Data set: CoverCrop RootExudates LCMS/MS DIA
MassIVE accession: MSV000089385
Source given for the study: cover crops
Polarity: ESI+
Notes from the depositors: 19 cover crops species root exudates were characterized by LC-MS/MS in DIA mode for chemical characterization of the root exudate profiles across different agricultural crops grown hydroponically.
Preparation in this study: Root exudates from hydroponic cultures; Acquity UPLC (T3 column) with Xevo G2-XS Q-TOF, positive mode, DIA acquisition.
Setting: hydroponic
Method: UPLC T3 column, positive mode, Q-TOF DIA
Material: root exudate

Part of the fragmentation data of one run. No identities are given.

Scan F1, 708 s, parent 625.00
strong (>30%): 100.0756 201.0466 279.0936 284.2952 554.3702 554.8720 573.4813
medium (5-30%): 98.9613 124.0870 399.3093 413.3257 443.3345 457.3506 487.3616

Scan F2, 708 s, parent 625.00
strong (>30%): 100.0761 201.0467 279.0939 284.2951 443.3324 554.3695 554.8741 573.4778
medium (5-30%): 98.9613 124.0871 413.3253 457.3493 487.3623 574.4827

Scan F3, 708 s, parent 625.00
strong (>30%): 100.0758 201.0464 279.0931 554.3694 554.8725 573.4752 574.4774
medium (5-30%): 98.9615 124.0879 283.2644 284.2953 443.3339 457.3507 487.3620

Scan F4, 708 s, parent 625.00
strong (>30%): 201.0476 279.0943 554.3710 554.8724 573.4743 574.4791
medium (5-30%): 98.9622 100.0761 124.0870 283.2643 399.3083 443.3346 457.3508 487.3599

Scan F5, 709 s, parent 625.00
strong (>30%): 201.0466 279.0937 554.3706 554.8710 573.4738 574.4777
medium (5-30%): 100.0757 124.0877 228.2325 283.2639 411.3087 443.3349 457.3503 555.3728

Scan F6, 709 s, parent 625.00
strong (>30%): 201.0467 279.0937 554.3707 554.8728 573.4738 574.4782
medium (5-30%): 100.0763 124.0876 228.2327 283.2643 411.3087 443.3334 455.3333 457.3508

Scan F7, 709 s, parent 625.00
strong (>30%): 201.0468 279.0939 411.3084 455.3344 554.3703 554.8728 573.4739 574.4774
medium (5-30%): 100.0761 124.0873 228.2328 283.2645 443.3341 499.3604

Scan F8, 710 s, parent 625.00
strong (>30%): 201.0465 228.2332 279.0941 411.3087 455.3346 499.3609 554.3704 554.8726 573.4745 574.4799
medium (5-30%): 100.0758 283.2638 457.3479 543.3883

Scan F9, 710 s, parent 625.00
strong (>30%): 201.0467 279.0938 283.2634 411.3084 455.3337 499.3611 543.3881 554.3708 554.8723 573.4756
medium (5-30%): 100.0760 443.3340 457.3481 587.4139

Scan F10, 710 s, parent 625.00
strong (>30%): 100.0760 201.0466 279.0935 283.2640 411.3081 455.3339 499.3606 543.3869 554.3705 554.8727 573.4785
medium (5-30%): 443.3347 457.3488 587.4150

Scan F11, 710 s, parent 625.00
strong (>30%): 100.0757 201.0467 279.0942 411.3083 455.3344 499.3604 543.3873 554.3699 554.8731 573.4805
medium (5-30%): 124.0875 283.2639 443.3352 457.3487

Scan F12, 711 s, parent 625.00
strong (>30%): 100.0758 201.0469 279.0943 455.3343 499.3608 543.3882 554.3699 554.8727
medium (5-30%): 124.0870 283.2634 443.3344 457.3487 555.3727 573.4838

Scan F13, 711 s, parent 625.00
strong (>30%): 100.0758 201.0466 279.0937 455.3347 499.3611 554.3705 554.8720
medium (5-30%): 124.0867 443.3350 457.3506 543.3878 555.3724 559.1324 573.4849

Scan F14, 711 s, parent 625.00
strong (>30%): 100.0763 201.0468 279.0939 499.3612 554.3704 554.8708 559.1318
medium (5-30%): 124.0873 443.3329 455.3353 457.3486 555.3733 560.1335 573.4864

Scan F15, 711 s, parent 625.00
strong (>30%): 100.0766 201.0472 279.0943 554.3695 554.8721 559.1306 560.1337 561.1298
medium (5-30%): 98.9622 124.0876 443.3338 457.3500 471.3669 555.3751

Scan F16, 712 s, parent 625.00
strong (>30%): 279.0943 554.3705 559.1319 560.1331 561.1305
medium (5-30%): 98.9622 100.0759 124.0877 201.0475 443.3338 471.3654 554.8727 555.3729 573.4883

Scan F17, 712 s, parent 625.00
strong (>30%): 559.1316 560.1323 561.1306
medium (5-30%): 100.0757 124.0873 201.0473 267.0000 279.0941 281.0510 355.0700 471.3660 554.3707 554.8723 562.1307

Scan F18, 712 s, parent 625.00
strong (>30%): 559.1309 560.1318 561.1293
medium (5-30%): 100.0763 124.0871 201.0463 266.9994 279.0937 281.0517 355.0705 471.3670 554.3694 554.8723 562.1311

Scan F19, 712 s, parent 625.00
strong (>30%): 559.1315 560.1319 561.1296
medium (5-30%): 100.0759 201.0466 266.9992 279.0937 281.0520 355.0699 554.3702 554.8721 562.1301
weak (<5%): 207.0323 531.4225

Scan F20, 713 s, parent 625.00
strong (>30%): 559.1313 560.1318 561.1301
medium (5-30%): 201.0465 207.0331 266.9994 279.0933 281.0517 355.0700 554.3706 562.1298
weak (<5%): 100.0759 554.8708 563.1285

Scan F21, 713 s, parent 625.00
strong (>30%): 559.1313 560.1322 561.1301
medium (5-30%): 201.0464 266.9996 279.0936 281.0511 283.2633 355.0695 554.3700 562.1303
weak (<5%): 207.0324 554.8714 563.1297

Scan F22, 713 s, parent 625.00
strong (>30%): 559.1315 560.1323 561.1301
medium (5-30%): 201.0469 207.0328 266.9995 279.0941 281.0514 283.2632 355.0703 554.3704 562.1309
weak (<5%): 100.0763 563.1292

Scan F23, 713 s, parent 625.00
strong (>30%): 559.1315 560.1320 561.1299
medium (5-30%): 201.0467 207.0327 266.9994 279.0944 281.0515 283.2631 355.0703 554.3703 562.1303
weak (<5%): 100.0760 563.1281

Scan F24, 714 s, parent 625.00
strong (>30%): 559.1309 560.1316 561.1294
medium (5-30%): 201.0467 207.0329 266.9991 279.0937 281.0511 283.2636 355.0698 494.5650 554.3708 562.1298
weak (<5%): 563.1291

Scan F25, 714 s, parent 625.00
strong (>30%): 559.1315 560.1324 561.1310
medium (5-30%): 201.0470 266.9999 279.0942 281.0515 283.2633 355.0704 494.5659 554.3706 562.1307
weak (<5%): 100.0756 207.0327

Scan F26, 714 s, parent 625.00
strong (>30%): 559.1313 560.1323 561.1302
medium (5-30%): 201.0464 207.0335 266.9989 279.0940 281.0512 283.2634 355.0700 494.5659 554.3690 562.1302
weak (<5%): 100.0761

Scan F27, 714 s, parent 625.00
strong (>30%): 559.1315 560.1321 561.1302
medium (5-30%): 100.0758 201.0469 266.9997 279.0934 281.0510 283.2630 355.0705 494.5674 554.3699 562.1302
weak (<5%): 207.0326

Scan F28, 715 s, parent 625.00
strong (>30%): 559.1320 560.1328 561.1306
medium (5-30%): 100.0763 201.0464 267.0005 279.0945 281.0519 283.2629 355.0716 494.5674 554.3697 554.8745 562.1323

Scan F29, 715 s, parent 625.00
strong (>30%): 559.1316 560.1323 561.1300
medium (5-30%): 100.0758 201.0468 267.0009 279.0945 281.0521 283.2634 355.0714 443.3344 494.5667 554.3680 562.1307

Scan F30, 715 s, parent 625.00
strong (>30%): 279.0938 559.1313 560.1324 561.1311
medium (5-30%): 100.0757 124.0873 201.0467 443.3345 457.3500 494.5664 517.3342 553.3623 554.3699 573.4829

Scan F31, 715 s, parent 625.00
strong (>30%): 100.0759 201.0463 279.0941 554.3713 559.1321 560.1320
medium (5-30%): 98.9619 124.0878 310.3118 443.3338 494.5668 553.3631 561.1290 573.4835

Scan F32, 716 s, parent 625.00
strong (>30%): 95.0856 100.0762 121.1016 124.0875 135.1174 201.0468 279.0934 310.3105 443.3351 494.5676 553.3651 554.3694 559.1327 573.4832

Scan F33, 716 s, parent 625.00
strong (>30%): 83.0863 95.0857 97.1021 100.0764 109.1016 121.1014 135.1170 201.0469 275.2734 279.0942 293.2853 310.3111 553.3616 554.3690

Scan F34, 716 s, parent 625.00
strong (>30%): 83.0860 95.0861 97.1015 100.0758 107.0861 109.1017 121.1010 135.1172 149.1324 201.0467 275.2734 279.0933 293.2845 310.3108

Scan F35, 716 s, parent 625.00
strong (>30%): 83.0859 95.0857 97.1013 100.0760 107.0856 109.1016 121.1016 135.1175 149.1328 201.0465 275.2737 279.0938 293.2846 310.3108

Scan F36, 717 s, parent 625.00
strong (>30%): 81.0704 83.0859 95.0860 97.1014 100.0762 109.1017 121.1010 135.1170 149.1329 201.0466 275.2745 279.0941 293.2856 310.3111

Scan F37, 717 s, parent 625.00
strong (>30%): 83.0855 95.0859 97.1010 100.0760 109.1014 121.1013 135.1168 149.1324 201.0466 275.2733 279.0938 293.2842 310.3107 427.3383

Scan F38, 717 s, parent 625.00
strong (>30%): 83.0859 95.0855 97.1012 100.0760 109.1015 121.1014 135.1169 201.0462 275.2747 279.0947 293.2845 310.3107 427.3395 603.4437

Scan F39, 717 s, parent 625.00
strong (>30%): 95.0861 97.1015 100.0760 135.1174 201.0471 275.2741 279.0941 293.2851 310.3110 383.3138 427.3392 515.3922 559.4183 603.4453

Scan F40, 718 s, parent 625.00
strong (>30%): 95.0861 100.0761 135.1170 201.0467 275.2733 279.0936 310.3109 383.3135 427.3391 443.3359 471.3659 515.3925 559.4177 603.4460

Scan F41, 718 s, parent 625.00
strong (>30%): 100.0763 201.0467 279.0944 383.3135 427.3395 471.3659 515.3925 559.4184 603.4448
medium (5-30%): 124.0872 301.0770 310.3108 443.3339 457.3513

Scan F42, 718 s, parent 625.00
strong (>30%): 100.0764 124.0880 201.0471 279.0942 383.3137 427.3397 471.3656 515.3925 559.4198 603.4461
medium (5-30%): 428.3439 443.3343 487.3613 553.3640

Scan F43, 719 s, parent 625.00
strong (>30%): 100.0757 201.0466 279.0939 383.3136 427.3394 471.3660 515.3925 559.4186
medium (5-30%): 124.0877 428.3450 443.3346 457.3518 472.3716 603.4432

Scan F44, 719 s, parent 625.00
strong (>30%): 100.0761 201.0465 279.0941 383.3143 427.3397 471.3661 515.3916 559.4198
medium (5-30%): 124.0872 428.3431 443.3356 457.3498 472.3699 487.3596

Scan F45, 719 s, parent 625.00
strong (>30%): 100.0759 201.0470 279.0938 383.3141 427.3399 471.3658 515.3925
medium (5-30%): 124.0873 428.3466 443.3357 457.3503 472.3699 487.3617 559.4185

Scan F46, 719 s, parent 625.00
strong (>30%): 100.0764 124.0869 201.0472 279.0941 383.3141 427.3393 443.3352 471.3658 515.3934
medium (5-30%): 399.3102 428.3429 457.3521 472.3709 559.4199

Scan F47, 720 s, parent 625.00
strong (>30%): 100.0763 124.0870 201.0467 279.0939 427.3402 443.3336 471.3656 515.3911
medium (5-30%): 301.0780 383.3144 399.3099 413.3250 457.3512 573.4882

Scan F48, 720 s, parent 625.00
strong (>30%): 100.0756 124.0874 201.0467 279.0934 427.3397 443.3342 471.3656 515.3927
medium (5-30%): 98.9624 301.0774 383.3145 413.3237 457.3496 487.3608

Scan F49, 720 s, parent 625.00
strong (>30%): 100.0761 124.0868 201.0471 279.0940 427.3409 443.3352 471.3665
medium (5-30%): 98.9621 301.0775 413.3248 457.3490 487.3607 515.3912 573.4876

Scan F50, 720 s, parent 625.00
strong (>30%): 100.0760 124.0871 201.0465 279.0941 443.3350 471.3673
medium (5-30%): 98.9622 301.0769 399.3079 427.3393 457.3497 487.3604 573.4889 605.4088

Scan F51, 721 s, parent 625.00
strong (>30%): 100.0759 124.0875 201.0467 279.0943 284.2958 443.3342
medium (5-30%): 98.9621 399.3089 413.3232 427.3396 457.3516 471.3676 487.3616 573.4885

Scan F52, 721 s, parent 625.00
strong (>30%): 100.0764 124.0877 201.0468 279.0944 284.2957 443.3359
medium (5-30%): 98.9623 301.0766 399.3086 413.3257 427.3407 457.3521 573.4880 605.4084

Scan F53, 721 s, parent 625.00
strong (>30%): 100.0756 124.0874 201.0464 279.0937 284.2946
medium (5-30%): 98.9614 280.0970 301.0767 413.3256 443.3344 457.3502 487.3615 583.3927 605.4055

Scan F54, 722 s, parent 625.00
strong (>30%): 58.0290 98.9615 100.0761 124.0871 201.0475 279.0941 284.2959
medium (5-30%): 69.9937 91.0551 301.0773 399.3103 443.3375 457.3486 605.4104

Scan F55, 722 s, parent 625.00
strong (>30%): 100.0759 124.0869 201.0468 279.0937 284.2951 443.3350 457.3530 583.3925 605.4067
medium (5-30%): 98.9614 301.0767 399.3072 413.3264 487.3617

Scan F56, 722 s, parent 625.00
strong (>30%): 100.0761 124.0868 201.0469 279.0943 284.2950 443.3345
medium (5-30%): 98.9613 301.0759 399.3098 413.3259 457.3506 487.3613 583.3914 605.4052

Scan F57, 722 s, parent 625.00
strong (>30%): 100.0761 124.0880 201.0475 279.0938 284.2961 443.3338 583.3917
medium (5-30%): 98.9619 301.0756 413.3240 457.3506 487.3617 583.8931 605.4026

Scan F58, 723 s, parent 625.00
strong (>30%): 100.0761 124.0872 201.0470 279.0941 284.2956 443.3351 583.3928
medium (5-30%): 98.9623 399.3096 413.3270 457.3506 487.3603 583.8945 605.4075

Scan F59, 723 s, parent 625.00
strong (>30%): 100.0761 124.0874 201.0468 279.0945 443.3336 583.3910 583.8932
medium (5-30%): 98.9615 301.0765 399.3101 413.3240 457.3487 487.3606 605.4064

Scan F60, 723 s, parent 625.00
strong (>30%): 100.0762 124.0877 201.0464 279.0940 443.3347 583.3938 583.8944
medium (5-30%): 98.9616 399.3088 413.3251 457.3510 487.3625 573.4871 605.4077

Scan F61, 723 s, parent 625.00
strong (>30%): 100.0758 124.0875 201.0473 279.0938 443.3349 583.3919 583.8936
medium (5-30%): 301.0761 383.3142 399.3092 413.3249 457.3500 487.3606 605.4077

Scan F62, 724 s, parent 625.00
strong (>30%): 100.0761 124.0865 201.0466 279.0940 443.3347 583.3922 583.8942
medium (5-30%): 98.9621 383.3138 399.3094 457.3500 487.3624 496.2975 605.4014

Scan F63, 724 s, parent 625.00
strong (>30%): 100.0765 124.0871 201.0466 279.0937 443.3336 457.3498 583.3908 583.8936
medium (5-30%): 301.0775 383.3127 413.3253 487.3603 496.2963 605.4072

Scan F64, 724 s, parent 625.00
strong (>30%): 100.0763 124.0876 201.0467 279.0936 443.3354 583.3919 583.8937
medium (5-30%): 98.9630 383.3139 413.3238 457.3518 487.3603 496.2987 605.4055

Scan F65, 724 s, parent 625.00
strong (>30%): 100.0765 124.0874 201.0469 279.0939 443.3359 583.3922 583.8940
medium (5-30%): 399.3085 413.3237 457.3519 487.3603 573.4881 584.3950 605.4077

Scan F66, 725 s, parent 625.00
strong (>30%): 100.0760 124.0873 201.0471 279.0938 443.3347 583.3920 583.8927
medium (5-30%): 98.9618 383.3136 399.3106 413.3243 457.3500 487.3631 584.3938

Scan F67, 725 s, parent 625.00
strong (>30%): 100.0760 124.0872 201.0466 279.0934 443.3350 583.3918 583.8936
medium (5-30%): 98.9622 133.0865 399.3099 457.3518 487.3602 584.3930 605.4115

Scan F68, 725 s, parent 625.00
strong (>30%): 100.0759 124.0872 201.0468 279.0931 443.3348 583.3910 583.8922
medium (5-30%): 98.9617 133.0875 301.0749 413.3255 457.3492 487.3607 584.3947

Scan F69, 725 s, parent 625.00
strong (>30%): 100.0757 201.0466 279.0941 443.3346 583.3907 583.8940
medium (5-30%): 98.9613 124.0874 301.0744 399.3095 413.3255 457.3494 487.3636 584.3971

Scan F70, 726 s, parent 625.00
strong (>30%): 100.0762 124.0868 201.0466 279.0944 443.3348 583.3918 583.8942
medium (5-30%): 98.9627 301.0757 399.3098 413.3252 457.3498 487.3617 584.3970

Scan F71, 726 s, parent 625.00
strong (>30%): 100.0760 201.0470 279.0938 583.3926 583.8922
medium (5-30%): 98.9622 124.0869 301.0755 399.3103 443.3346 457.3504 487.3616 573.4888 584.3951

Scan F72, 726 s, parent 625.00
strong (>30%): 100.0763 201.0473 279.0945 583.3927 583.8936
medium (5-30%): 98.9621 124.0868 301.0762 399.3076 413.3248 443.3352 457.3529 487.3610 584.3928

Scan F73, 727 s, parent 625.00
strong (>30%): 100.0766 201.0468 279.0939 583.3929 583.8940
medium (5-30%): 124.0877 301.0772 413.3254 443.3354 457.3515 487.3632 573.4938 584.3959 605.4072

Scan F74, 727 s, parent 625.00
strong (>30%): 100.0759 201.0464 279.0942 583.3909 583.8931
medium (5-30%): 124.0871 133.0869 301.0767 399.3089 413.3231 443.3342 457.3515 487.3612 584.3961

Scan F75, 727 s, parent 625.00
strong (>30%): 100.0759 201.0466 279.0934 583.3912 583.8943
medium (5-30%): 98.9622 124.0876 133.0866 301.0767 413.3241 443.3355 457.3508 487.3605 584.3967

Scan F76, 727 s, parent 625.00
strong (>30%): 100.0760 201.0467 279.0936 583.3909 583.8936
medium (5-30%): 98.9615 124.0872 133.0860 399.3098 413.3255 443.3357 457.3492 487.3627 584.3941

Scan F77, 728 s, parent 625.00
strong (>30%): 100.0759 201.0463 279.0938 583.3904 583.8930
medium (5-30%): 98.9619 124.0874 133.0873 301.0761 399.3076 443.3309 457.3504 487.3608 584.3960

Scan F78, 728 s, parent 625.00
strong (>30%): 100.0760 201.0466 279.0941 583.3905 583.8928
medium (5-30%): 95.0862 124.0864 319.3008 399.3091 413.3249 443.3336 457.3513 487.3593 584.3953

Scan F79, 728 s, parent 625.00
strong (>30%): 100.0759 201.0466 279.0940 319.2998 583.3920 583.8929
medium (5-30%): 81.0707 95.0854 109.1016 124.0871 133.0863 443.3343 457.3490 584.3952

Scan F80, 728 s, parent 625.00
strong (>30%): 95.0857 100.0763 201.0466 279.0932 319.2994 583.3906 583.8925
medium (5-30%): 81.0701 109.1015 124.0871 301.2889 443.3345 455.3347 584.3925

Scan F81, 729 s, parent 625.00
strong (>30%): 95.0859 100.0761 109.1012 201.0468 279.0941 301.2899 319.3000 583.3919 583.8928
medium (5-30%): 81.0699 124.0877 336.3268 443.3350 455.3370

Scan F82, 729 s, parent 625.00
strong (>30%): 81.0702 95.0858 100.0760 109.1010 201.0470 279.0937 283.2642 301.2897 311.2950 319.2997 443.3358 583.3906 583.8934
medium (5-30%): 455.3352

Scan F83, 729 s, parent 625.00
strong (>30%): 81.0703 95.0862 100.0759 109.1011 201.0466 279.0936 283.2634 301.2900 311.2945 319.3002 522.5979 583.3919 583.8925
medium (5-30%): 124.0872

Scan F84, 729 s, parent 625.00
strong (>30%): 95.0859 201.0466 279.0936 283.2635 311.2949 319.3001 522.5970 523.6009 583.3913 583.8929
medium (5-30%): 100.0761 109.1014 499.3605 606.3956

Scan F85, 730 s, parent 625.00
strong (>30%): 201.0468 279.0934 283.2636 522.5974 523.6014 583.3917
medium (5-30%): 100.0758 124.0869 311.2943 319.2999 499.3614 583.8927 606.3943 606.8950

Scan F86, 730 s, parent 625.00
strong (>30%): 522.5977 523.6013
medium (5-30%): 100.0761 201.0466 279.0941 283.2635 311.2950 499.3600 543.3883 583.3923 583.8942 584.3880 606.3953 606.8962

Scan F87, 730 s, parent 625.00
strong (>30%): 522.5978 523.6015 606.3951
medium (5-30%): 100.0757 124.0872 201.0467 279.0944 283.2628 311.2947 543.3868 583.3924 583.8936 584.3864 606.8961

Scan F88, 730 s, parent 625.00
strong (>30%): 522.5977 523.6014 606.3945 606.8957
medium (5-30%): 100.0755 201.0466 279.0933 283.2634 311.2951 583.3908 583.8942 584.3846 584.8854 607.3974

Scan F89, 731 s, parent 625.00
strong (>30%): 522.5975 523.6009 606.3942 606.8966
medium (5-30%): 100.0757 201.0467 279.0933 283.2638 311.2943 583.3909 583.8926 584.3832 584.8829 607.3981

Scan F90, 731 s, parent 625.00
strong (>30%): 522.5977 523.6006 584.3827 606.3947 606.8960
medium (5-30%): 100.0762 201.0466 279.0934 283.2634 311.2959 583.3915 583.8924 584.8850 607.3969

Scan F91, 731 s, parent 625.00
strong (>30%): 522.5974 523.6012 584.3823 584.8838 606.3948 606.8959
medium (5-30%): 100.0760 201.0467 279.0935 562.3691 583.3906 583.8942 585.3854 607.3984
